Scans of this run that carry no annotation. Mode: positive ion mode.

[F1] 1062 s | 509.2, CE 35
170.1 (9)
268.2 (9)
270.1 (12)
285.1 (24)
302.2 (25)
352.1 (9)
377.2 (42)
477.3 (26)
491.2 (31)
492.2 (100)

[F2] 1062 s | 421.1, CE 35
138.1 (5)
156.1 (19)
163.1 (5)
231.1 (7)
307.1 (10)
367.9 (20)
385.0 (10)
385.9 (75)
402.8 (7)
403.7 (100)

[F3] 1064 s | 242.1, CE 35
196.1 (4)
221.6 (5)
224.1 (100)
225.1 (9)

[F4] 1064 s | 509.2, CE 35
170.0 (10)
268.1 (11)
270.2 (13)
285.1 (23)
302.1 (27)
352.1 (10)
377.2 (40)
477.2 (27)
491.5 (37)
492.2 (100)

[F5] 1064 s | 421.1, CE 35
138.1 (11)
156.0 (22)
231.1 (9)
368.0 (23)
375.3 (12)
377.1 (9)
385.4 (46)
386.1 (69)
403.3 (100)
404.0 (89)

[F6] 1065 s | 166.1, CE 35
120.1 (100)
124.1 (4)
149.0 (6)

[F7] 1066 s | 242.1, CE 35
196.1 (4)
221.5 (4)
224.1 (100)
225.1 (9)

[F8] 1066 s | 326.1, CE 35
231.0 (28)
249.0 (12)
273.1 (13)
280.0 (7)
290.9 (100)

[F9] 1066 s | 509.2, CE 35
208.2 (11)
268.2 (12)
270.2 (12)
285.1 (24)
302.2 (28)
352.2 (12)
377.2 (42)
477.3 (28)
491.4 (45)
492.2 (100)

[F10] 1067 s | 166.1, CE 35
120.1 (100)
124.1 (5)
149.1 (5)

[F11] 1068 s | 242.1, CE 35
196.1 (3)
224.0 (100)

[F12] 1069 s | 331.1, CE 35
227.1 (3)
245.2 (6)
271.1 (6)
287.2 (100)
313.2 (7)
322.0 (4)

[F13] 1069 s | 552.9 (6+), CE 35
450.3 (54)
468.2 (48)
534.5 (90)
567.7 (52)
616.9 (100)
623.2 (73)
636.9 (76)
708.6 (73)
709.6 (68)
806.8 (49)

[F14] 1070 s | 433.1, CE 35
127.0 (100)
289.1 (5)
307.1 (17)
389.3 (7)

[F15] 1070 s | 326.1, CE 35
105.0 (3)
231.0 (26)
249.0 (11)
273.1 (12)
290.9 (100)
308.2 (4)

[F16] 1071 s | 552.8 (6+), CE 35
534.5 (56)
538.9 (34)
567.7 (42)
616.9 (89)
623.0 (100)
633.7 (34)
637.1 (75)
708.6 (60)
709.7 (57)
807.2 (67)

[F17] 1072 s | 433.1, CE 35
127.0 (100)
289.1 (5)
307.1 (13)

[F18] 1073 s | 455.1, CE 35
185.1 (7)
267.2 (8)
269.2 (4)
311.2 (5)
329.2 (100)
353.2 (5)
393.2 (19)
395.2 (13)
437.2 (3)

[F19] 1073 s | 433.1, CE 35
127.0 (100)
128.0 (50)
290.3 (5)
307.2 (9)
308.1 (10)
388.2 (5)
389.3 (9)
390.4 (19)
410.8 (7)
416.2 (11)

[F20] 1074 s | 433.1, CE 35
127.0 (100)
289.1 (4)
307.1 (13)

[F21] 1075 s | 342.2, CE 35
117.1 (10)
163.0 (62)
297.2 (6)
323.6 (8)
324.7 (100)

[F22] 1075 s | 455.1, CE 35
185.1 (8)
267.2 (9)
311.3 (5)
329.1 (100)
353.2 (4)
393.2 (19)
395.3 (12)
437.2 (5)

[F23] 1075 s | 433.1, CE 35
127.0 (100)
128.0 (47)
308.2 (8)
348.3 (6)
388.0 (6)
389.3 (6)
390.4 (12)
415.7 (9)
416.3 (15)
425.2 (13)

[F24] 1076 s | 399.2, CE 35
166.2 (6)
182.1 (10)
212.2 (28)
249.2 (4)
259.0 (4)
295.0 (12)
296.1 (6)
335.0 (4)
363.3 (15)
381.1 (100)

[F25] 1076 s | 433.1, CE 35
127.0 (100)
289.1 (4)
307.1 (12)
387.3 (4)
415.2 (4)

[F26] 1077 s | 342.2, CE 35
116.9 (9)
162.9 (66)
297.3 (4)
323.7 (10)
324.7 (100)

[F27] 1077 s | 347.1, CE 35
185.1 (5)
203.2 (7)
285.2 (10)
301.2 (100)
329.2 (4)

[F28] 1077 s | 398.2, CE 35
163.0 (11)
201.1 (10)
217.0 (8)
219.1 (19)
249.0 (24)
259.1 (30)
277.0 (11)
294.9 (100)
362.9 (9)
380.0 (14)

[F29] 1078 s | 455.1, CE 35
185.2 (10)
227.2 (3)
267.2 (8)
311.2 (4)
329.2 (100)
353.2 (5)
393.3 (16)
395.2 (11)
437.3 (13)
446.5 (3)

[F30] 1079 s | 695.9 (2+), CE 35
351.3 (24)
393.3 (26)
492.4 (19)
593.5 (37)
664.5 (100)
665.5 (36)
687.2 (100)
792.7 (32)
893.6 (68)
894.6 (35)

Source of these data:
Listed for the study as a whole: Medicago truncatula, blank sample
Mass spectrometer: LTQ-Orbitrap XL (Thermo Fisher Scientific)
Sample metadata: organism: Medicago truncatula; cultivar: Jemalong A17; tissue: shoot; treatment: 34S-labeled
Project: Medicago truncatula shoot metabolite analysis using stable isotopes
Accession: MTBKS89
